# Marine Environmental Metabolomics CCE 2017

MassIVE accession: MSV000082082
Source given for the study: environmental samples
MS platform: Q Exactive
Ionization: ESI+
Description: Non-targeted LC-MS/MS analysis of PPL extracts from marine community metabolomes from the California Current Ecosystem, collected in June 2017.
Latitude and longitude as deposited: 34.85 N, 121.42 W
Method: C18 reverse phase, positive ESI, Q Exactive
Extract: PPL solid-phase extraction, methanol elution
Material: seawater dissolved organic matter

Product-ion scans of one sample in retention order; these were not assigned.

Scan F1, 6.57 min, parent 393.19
255.1384: 55
269.1175: 55
269.1522: 53
287.1281: 57
301.1435: 54
315.1220: 77
315.1589: 67
329.1380: 52
329.1750: 63
333.1335: 58
347.1490: 53
375.1425: 62
375.1816: 77
393.1920: 100

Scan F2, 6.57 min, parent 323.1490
155.1066: 32
157.1014: 31
159.1172: 31
171.1171: 32
203.1068: 40
217.1228: 55
231.1018: 30
245.1170: 54
259.1331: 33
263.1275: 34
277.1436: 46
305.1382: 59
305.1743: 40
323.1484: 100

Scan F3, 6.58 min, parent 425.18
199.1124: 61
213.0918: 59
227.1068: 61
241.1238: 59
259.1337: 59
269.1176: 64
273.1125: 67
283.1332: 76
287.1279: 79
301.1435: 98
329.1384: 95
347.1498: 100
375.1446: 86
389.1542: 61

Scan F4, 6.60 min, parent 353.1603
173.0959: 35
187.1120: 39
215.1073: 44
229.1225: 35
233.1175: 34
247.1332: 36
257.1177: 37
275.1281: 61
289.1440: 41
293.1384: 35
303.1227: 34
307.1534: 38
335.1490: 53
353.1595: 100

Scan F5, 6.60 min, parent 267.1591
93.0700: 30
109.1014: 55
111.0442: 100
121.1013: 25
145.1014: 27
161.1328: 18
163.1120: 19
173.0964: 49
181.1226: 26
189.1277: 27
191.1069: 45
207.1383: 34
209.1176: 98
249.1487: 20

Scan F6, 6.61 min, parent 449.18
265.1234: 11
269.1176: 10
283.1336: 11
297.1487: 11
311.1278: 13
325.1439: 12
353.1398: 13
371.1491: 11
385.1641: 11
389.1609: 12
399.1424: 11
417.1559: 12
431.1657: 21
449.1862: 100

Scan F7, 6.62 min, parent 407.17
241.1231: 18
255.1383: 15
269.1176: 17
283.1329: 18
287.1280: 14
297.1485: 13
301.1436: 17
315.1588: 15
329.1387: 18
343.1548: 20
347.1489: 16
375.1441: 21
389.1558: 23
407.1693: 100

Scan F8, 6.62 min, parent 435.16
135.0809: 8
223.1135: 8
225.1294: 8
283.1314: 10
297.1468: 9
311.1247: 9
311.1619: 10
339.1571: 10
357.1349: 9
357.1699: 8
403.1357: 10
417.1409: 11
417.1991: 12
435.1591: 100

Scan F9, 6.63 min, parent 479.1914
93.0700: 9
95.0495: 10
137.0600: 9
177.0916: 10
309.1482: 10
313.1437: 10
323.1283: 10
337.1435: 10
355.1553: 12
401.1610: 11
419.1728: 10
447.1713: 17
461.1800: 10
479.1927: 100

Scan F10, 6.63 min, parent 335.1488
157.1015: 19
173.0965: 20
215.1076: 27
229.1227: 28
243.1378: 30
257.1168: 25
257.1544: 19
271.1330: 27
271.1689: 23
275.1282: 19
289.1431: 29
317.1383: 35
317.1745: 32
335.1479: 100

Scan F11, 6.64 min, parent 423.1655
215.1078: 14
257.1180: 15
285.1108: 15
299.1270: 17
299.1626: 15
313.1420: 15
327.1577: 19
345.1321: 20
345.1701: 17
359.1893: 15
391.1354: 17
405.1457: 18
405.2004: 14
423.1613: 100

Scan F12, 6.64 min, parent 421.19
173.0961: 21
269.1524: 21
283.1331: 21
297.1487: 26
315.1594: 23
325.1441: 28
329.1392: 20
343.1551: 34
357.1722: 24
371.1511: 23
385.1636: 25
389.1628: 25
403.1766: 35
421.1894: 100

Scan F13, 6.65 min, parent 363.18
171.1169: 31
215.1071: 31
243.1377: 28
257.1175: 31
257.1534: 36
271.1334: 32
285.1489: 49
299.1639: 53
303.1604: 31
317.1752: 46
327.1598: 42
345.1328: 29
345.1708: 65
363.1818: 100

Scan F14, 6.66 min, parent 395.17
215.1075: 30
229.1224: 34
243.1383: 26
257.1179: 35
271.1330: 33
289.1435: 30
299.1279: 40
317.1386: 41
331.1544: 27
335.1496: 26
345.1338: 28
363.1451: 30
377.1578: 36
395.1701: 100

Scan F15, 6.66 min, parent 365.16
157.1013: 25
227.1072: 25
241.1228: 28
245.1172: 28
259.1327: 32
287.1278: 40
301.1434: 31
305.1389: 30
319.1541: 34
329.1382: 25
333.1335: 28
347.1495: 41
347.1871: 27
365.1592: 100

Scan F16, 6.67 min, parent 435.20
175.0755: 61
241.1225: 70
269.1172: 63
297.1122: 65
297.1487: 65
311.1642: 66
339.1598: 71
357.1330: 68
357.1711: 89
371.1870: 93
399.1822: 79
403.1349: 72
417.1517: 70
417.1996: 100

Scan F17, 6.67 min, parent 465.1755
105.0700: 8
107.0854: 8
109.0651: 9
119.0854: 9
309.1114: 9
355.1536: 8
369.1698: 8
387.1398: 10
401.2033: 9
433.1422: 11
447.1612: 9
447.2847: 10
447.3462: 15
465.1719: 100

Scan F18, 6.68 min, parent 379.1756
199.1118: 28
227.1075: 30
241.1232: 29
255.1376: 38
273.1491: 34
283.1330: 30
301.1437: 46
315.1591: 50
319.1551: 35
333.1698: 34
343.1548: 33
347.1506: 31
361.1656: 46
379.1763: 100

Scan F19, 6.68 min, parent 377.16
211.1116: 13
225.1281: 14
229.1223: 15
253.1233: 14
271.1335: 15
285.1494: 13
299.1280: 18
313.1436: 19
317.1400: 16
331.1544: 22
345.1339: 14
359.1497: 20
359.1868: 19
377.1591: 100

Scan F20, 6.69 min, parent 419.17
75.0445: 8
267.1392: 8
295.1335: 7
309.1483: 7
313.1439: 10
327.1601: 7
341.1401: 9
341.1716: 7
355.1539: 8
355.1945: 7
387.1444: 9
401.1536: 12
401.1982: 8
419.1696: 100

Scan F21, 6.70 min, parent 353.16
173.0962: 31
201.0915: 27
215.1071: 32
229.1228: 35
243.1014: 29
247.1333: 29
257.1176: 29
275.1279: 53
289.1435: 35
293.1382: 30
303.1230: 28
307.1539: 32
335.1493: 28
353.1591: 100

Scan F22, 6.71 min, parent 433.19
95.0494: 9
119.0859: 9
211.1124: 10
267.1385: 10
281.1171: 10
295.1329: 10
309.1490: 10
327.1597: 12
341.1767: 9
355.1555: 12
369.1686: 11
401.1650: 12
415.1738: 20
433.1877: 100

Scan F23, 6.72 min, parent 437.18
123.0806: 50
267.1375: 54
271.1334: 61
281.1175: 55
299.1277: 68
313.1436: 77
341.1386: 66
345.1337: 58
359.1502: 100
373.1653: 70
377.1616: 54
387.1453: 78
405.1557: 64
419.1658: 83

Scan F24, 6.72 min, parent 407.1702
227.1069: 15
241.1231: 14
283.1323: 15
287.1276: 15
311.1274: 15
315.1233: 12
329.1388: 23
343.1545: 16
347.1490: 16
357.1340: 13
361.1651: 14
375.1459: 17
389.1580: 23
407.1690: 100

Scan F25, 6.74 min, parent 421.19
255.1389: 21
269.1527: 20
283.1331: 22
297.1482: 26
301.1440: 20
315.1591: 20
325.1440: 28
343.1551: 36
357.1704: 25
361.1667: 20
371.1508: 19
385.1638: 21
403.1754: 36
421.1891: 100

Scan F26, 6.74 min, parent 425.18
173.0966: 54
213.0915: 56
227.1073: 70
255.1020: 51
255.1393: 51
269.1175: 60
287.1276: 75
301.1436: 59
315.1230: 67
329.1385: 87
347.1494: 100
375.1433: 63
393.1559: 50
407.1688: 62

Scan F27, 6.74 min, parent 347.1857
173.1328: 38
199.1119: 38
201.1277: 61
227.1072: 42
229.1223: 45
241.1228: 42
241.1587: 38
269.1538: 58
283.1693: 55
287.1649: 48
311.1642: 47
329.1410: 44
329.1751: 76
347.1863: 100

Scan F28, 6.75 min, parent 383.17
199.1120: 45
203.1069: 45
217.1230: 58
227.1078: 51
231.1017: 53
245.1174: 74
259.1328: 72
273.1125: 53
287.1277: 65
291.1227: 58
305.1384: 100
319.1551: 45
333.1333: 60
351.1432: 54

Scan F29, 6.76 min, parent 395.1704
173.0964: 27
215.1071: 32
229.1222: 34
243.1014: 26
257.1176: 38
271.1330: 40
285.1480: 29
289.1431: 27
299.1275: 37
317.1385: 53
331.1541: 36
363.1457: 36
377.1575: 35
395.1679: 100

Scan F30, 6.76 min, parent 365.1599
199.1118: 19
227.1074: 20
241.1224: 21
245.1163: 20
259.1331: 25
287.1281: 31
301.1435: 25
305.1387: 24
319.1543: 26
329.1751: 20
333.1342: 20
347.1496: 33
347.1866: 24
365.1590: 100
